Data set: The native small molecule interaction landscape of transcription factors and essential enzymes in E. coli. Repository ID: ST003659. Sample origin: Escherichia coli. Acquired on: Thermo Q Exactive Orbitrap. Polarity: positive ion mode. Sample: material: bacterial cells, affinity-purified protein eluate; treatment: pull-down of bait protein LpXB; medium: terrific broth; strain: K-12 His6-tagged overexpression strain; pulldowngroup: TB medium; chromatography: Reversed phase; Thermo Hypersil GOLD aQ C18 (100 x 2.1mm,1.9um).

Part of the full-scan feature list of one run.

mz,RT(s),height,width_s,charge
557.454,451,4.9e5,5,-
567.414,451,2.8e5,6,-
450.300,451,2.5e5,8,-
541.438,451,1.3e5,13,-
488.313,453,1.3e6,5,1
504.307,453,3.3e5,5,-
564.428,454,1.5e5,6,-
529.439,455,7.0e7,8,1
545.433,455,1.9e7,8,1
561.428,455,1.0e7,8,1
497.433,455,3.1e6,6,1
532.326,455,1.1e6,5,-
513.428,455,9.0e5,8,1
583.410,455,7.8e5,10,1
371.325,455,3.7e5,5,-
466.295,455,2.0e5,7,-
548.433,455,1.5e5,7,-
516.331,456,4.5e6,6,1
554.307,456,7.2e5,5,-
437.192,456,6.2e5,5,-
234.085,457,1.5e5,23,-
555.412,459,9.5e5,6,1
689.532,459,8.6e5,5,-
733.559,459,8.1e5,5,1
118.088,459,7.6e5,20,-
571.407,459,5.9e5,5,-
118.158,459,5.3e5,5,-
235.140,459,4.9e5,36,-
141.107,460,2.6e5,41,-
543.454,461,1.4e7,8,1
559.449,461,3.4e6,8,1
575.444,461,2.5e6,8,1
581.427,462,1.9e6,5,1
597.423,462,1.1e6,6,1
279.263,462,3.8e5,67,-
511.449,463,7.2e5,5,-
527.444,463,2.1e5,12,-
541.459,466,4.3e6,5,1
557.453,466,9.2e5,5,-
573.449,466,8.0e5,5,-
181.131,466,1.6e5,64,-
242.283,467,9.2e6,14,1
257.219,467,6.1e6,46,1
232.086,467,2.7e5,97,-
677.536,469,1.6e6,5,1
693.531,469,1.0e6,5,-
709.526,469,1.0e6,4,1
576.416,469,3.4e5,4,-
585.485,471,2.3e6,5,1
601.480,472,6.4e5,5,-
617.475,472,5.8e5,5,-
235.332,472,4.6e5,28,-
525.465,473,1.1e6,5,-
118.090,473,5.7e5,8,-
117.986,473,1.7e5,60,-
381.127,473,1.4e5,19,-
258.216,473,1.3e5,89,-
629.512,474,1.5e6,4,-
661.501,474,5.8e5,4,-
292.274,474,2.3e5,17,-
118.259,474,1.6e5,42,-
673.538,477,7.3e5,5,-
118.087,478,5.9e5,12,-
717.563,478,4.8e5,5,-
118.156,480,8.4e5,30,-
244.290,483,3.9e5,5,-
642.398,488,5.4e5,5,1
238.245,488,3.2e5,26,-
319.190,490,2.6e5,137,-
764.572,490,1.5e5,12,-
561.428,491,1.4e6,17,-
164.143,491,1.5e5,11,-
142.158,492,3.8e5,9,-
576.447,492,2.9e5,6,-
503.399,492,2.3e5,8,-
242.283,493,5.7e7,11,1
487.405,493,2.6e5,17,-
235.138,495,4.2e5,12,-
333.204,495,1.6e5,24,-
612.503,496,4.5e5,5,-
500.370,497,1.5e6,4,-
118.157,497,1.1e6,20,-
836.606,497,4.0e5,6,-
283.173,497,2.8e5,68,-
297.216,498,1.6e5,6,-
704.529,499,9.3e5,6,-
748.554,499,6.4e5,6,1
676.498,499,4.2e5,6,-
792.581,499,3.9e5,6,-
660.503,501,7.3e5,7,1
616.477,501,4.7e5,6,1
632.472,501,3.9e5,5,-
898.615,501,1.7e5,11,-
298.346,502,4.2e5,12,-
487.392,503,3.9e5,13,-
1412.911,503,3.6e5,5,-
1440.940,503,2.7e5,5,-
1176.787,504,4.0e6,6,-
1220.813,504,2.9e6,5,1
1192.781,504,2.3e6,6,1
1264.839,504,1.9e6,6,-
1236.806,504,1.8e6,6,1
1309.888,504,1.3e6,6,1
1308.865,504,1.3e6,5,-
824.577,504,1.2e6,6,1
1280.833,504,1.2e6,6,1
1353.920,504,9.0e5,7,1
1324.859,504,7.8e5,5,1
1352.891,504,7.2e5,5,-
1397.941,504,6.3e5,6,1
1368.886,504,5.3e5,6,1
502.411,504,3.6e5,13,-
1000.682,505,9.3e6,5,1
1044.708,505,9.0e6,6,1
956.656,505,8.9e6,5,1
1088.734,505,7.1e6,6,1
912.630,505,6.6e6,5,1
1132.761,505,5.6e6,6,1
1060.702,505,4.7e6,6,1
1016.677,505,4.5e6,5,1
1104.728,505,4.1e6,6,1
972.650,505,3.9e6,5,1
868.603,505,3.8e6,6,1
1148.755,505,3.0e6,6,1
928.624,505,2.8e6,5,1
1265.866,505,1.5e6,7,1
884.598,505,1.3e6,6,1
1222.845,505,1.2e6,7,1
1178.817,505,1.1e6,7,1
840.573,505,6.0e5,6,-
894.649,506,1.1e6,6,1
1134.791,506,1.0e6,7,1
938.674,506,4.5e5,5,-
1091.771,506,3.6e5,5,-
155.154,506,1.6e5,9,-
1058.723,508,9.5e5,6,1
1102.750,508,8.9e5,6,-
970.671,508,8.7e5,6,1
1014.697,508,8.4e5,6,-
910.644,508,8.0e5,6,-
926.645,508,7.9e5,6,-
1074.718,508,7.7e5,6,1
1146.778,508,7.1e5,5,-
1206.798,508,7.0e5,7,-
1190.801,508,4.3e5,5,-
1163.772,508,4.2e5,6,-
986.667,508,4.2e5,12,1
882.620,508,3.8e5,6,-
1234.828,508,3.3e5,5,-
1250.821,508,2.7e5,11,-
850.623,509,1.8e6,6,1
866.617,509,1.3e6,6,1
1030.692,509,6.8e5,5,1
1118.745,509,6.2e5,6,1
1235.863,509,5.2e5,6,-
942.640,509,3.1e5,12,1
762.570,510,7.1e6,6,1
806.597,510,3.8e6,6,1
822.591,510,2.9e6,5,1
1148.811,510,5.8e5,4,-
748.554,510,5.3e5,5,-
718.544,511,9.9e6,6,1
734.539,511,6.4e6,6,1
778.565,511,4.6e6,6,1
639.406,511,1.0e6,7,1
683.432,511,1.0e6,5,-
704.529,511,8.4e5,5,1
240.221,511,2.4e5,16,-
421.272,511,2.0e5,5,-
674.518,512,1.1e7,6,1
690.513,512,6.4e6,6,1
595.380,512,1.1e6,6,-
660.503,512,1.1e6,7,-
223.254,512,8.9e5,31,-
333.204,512,5.4e5,17,-
630.492,513,9.1e6,6,1
646.487,513,6.6e6,5,1
602.461,513,2.9e6,6,1
118.155,513,1.5e6,13,-
616.477,513,1.2e6,5,1
611.354,513,1.2e6,5,-
301.214,513,1.1e6,22,-
567.328,513,1.0e6,7,-
551.354,513,9.6e5,7,1
317.209,513,8.6e5,34,-
655.380,513,6.8e5,6,-
269.185,513,4.5e5,19,-
532.421,513,2.7e5,40,-
249.253,513,2.3e5,13,-
586.466,515,2.6e6,7,1
558.435,515,1.3e6,5,-
487.404,515,2.6e5,34,-
283.173,516,4.9e5,26,-
118.092,516,3.6e5,26,-
118.157,517,2.0e6,23,-
450.319,517,2.5e5,22,-
285.289,519,4.2e6,8,1
820.608,519,4.5e5,5,-
836.604,519,2.6e5,5,-
164.143,519,2.5e5,22,-
118.088,520,2.0e6,34,-
235.142,520,1.3e6,17,-
118.159,520,1.0e6,6,-
953.713,520,1.0e6,5,-
238.245,520,7.8e5,48,-
732.559,520,5.5e5,9,1
748.554,520,3.6e5,6,-
688.533,522,5.4e5,8,1
118.259,522,2.7e5,20,-
561.428,523,2.2e6,22,1
644.509,523,4.4e5,5,-
117.986,523,3.3e5,63,-
501.392,524,1.5e7,35,-
547.413,524,1.8e6,19,-
152.070,524,9.5e5,50,-
776.586,524,4.7e5,7,-
235.335,525,1.3e6,24,-
704.529,525,3.5e5,8,-
118.225,525,2.9e5,12,-
118.020,525,2.6e5,16,-
307.258,525,2.4e5,21,-
487.392,526,3.3e5,20,-
1025.770,527,3.8e5,5,-
118.151,529,2.8e5,24,-
981.745,531,4.0e6,6,1
955.730,531,3.5e6,5,1
822.619,531,1.7e6,5,-
848.635,531,1.3e6,5,1
738.424,532,1.5e7,5,1
754.418,532,1.1e7,5,1
864.630,532,9.8e5,5,-
965.749,532,9.6e5,5,-
764.572,533,2.7e5,5,-
532.421,533,2.6e5,27,-
118.163,533,2.5e5,12,-
249.253,536,2.8e5,15,-
1377.089,536,2.3e5,39,-
503.400,537,5.6e5,23,-
575.444,538,1.2e6,13,-
969.744,538,9.7e5,7,1
194.117,538,2.5e5,15,-
118.088,539,2.0e6,21,-
235.140,539,1.4e6,27,-
471.409,539,4.1e5,13,-
118.020,539,2.9e5,10,-
405.277,540,2.7e5,35,-
421.272,540,2.2e5,9,-
178.158,541,5.7e5,19,-
269.185,541,3.8e5,12,-
118.225,541,3.0e5,20,-
121.130,542,2.1e5,17,-
1009.776,545,6.7e6,6,1
876.666,545,4.8e6,3,1
850.650,545,3.8e6,6,1
993.781,545,3.0e6,5,1
967.765,545,2.7e6,5,1
892.660,545,2.3e6,6,1
866.645,545,1.8e6,5,1
951.771,545,1.8e6,5,1
977.786,545,1.7e6,5,1
957.745,545,9.4e5,5,-
983.761,546,5.3e6,7,1
502.412,546,2.5e5,27,-
164.143,548,2.7e5,14,-
118.095,549,3.8e5,17,-
194.117,549,3.6e5,30,-
150.127,551,8.7e5,32,-
800.658,551,4.3e5,27,-
632.526,551,2.9e5,9,-
240.222,551,1.8e5,23,-
487.392,552,4.2e5,13,-
118.151,552,3.3e5,6,-
118.020,552,3.3e5,38,-
278.251,552,3.1e5,28,-
118.156,554,1.8e6,5,-
156.078,554,1.3e6,10,-
503.399,554,6.8e5,9,-
752.544,554,3.4e5,7,-
844.684,554,3.0e5,17,-
801.663,554,2.8e5,12,-
816.652,554,2.8e5,15,1
121.130,554,2.4e5,9,-
405.277,554,2.4e5,12,-
181.105,555,2.8e5,10,-
471.409,555,2.2e5,10,-
235.332,556,1.3e6,40,-
118.259,556,3.6e5,34,-
118.164,556,2.7e5,8,-
118.157,558,2.0e6,9,-
140.104,558,1.7e6,13,-
504.391,562,2.5e5,20,-
121.130,563,1.9e5,10,-
258.217,564,3.6e5,73,-
240.222,566,2.4e5,7,-
172.132,566,2.2e5,10,-
118.157,568,1.7e6,16,-
1011.791,568,7.6e5,5,1
140.104,570,1.4e6,9,-
238.246,570,6.3e5,17,-
471.410,570,2.3e5,10,-
118.156,571,1.7e6,13,-
156.078,571,1.7e6,9,-
118.259,571,2.9e5,23,-
164.143,571,2.6e5,9,-
502.412,571,2.2e5,17,-
166.086,573,3.5e5,80,-
235.140,574,1.2e6,38,-
117.986,575,2.9e5,23,-
128.143,576,2.3e5,7,-
118.087,577,9.9e5,3,-
141.138,578,2.2e5,20,-
118.088,581,1.8e6,18,-
313.320,581,8.9e5,14,1
307.258,581,2.4e5,16,-
118.158,582,1.4e6,12,-
118.097,583,3.2e5,8,-
181.105,583,1.5e5,7,-
140.104,584,2.1e6,5,-
156.078,584,1.7e6,5,-
780.617,584,3.5e5,5,-
278.251,585,3.1e5,8,-
560.451,585,2.6e5,10,-
487.404,589,2.8e5,12,-
118.156,591,1.6e6,5,-
117.986,591,2.6e5,5,-
317.210,592,1.9e5,8,-
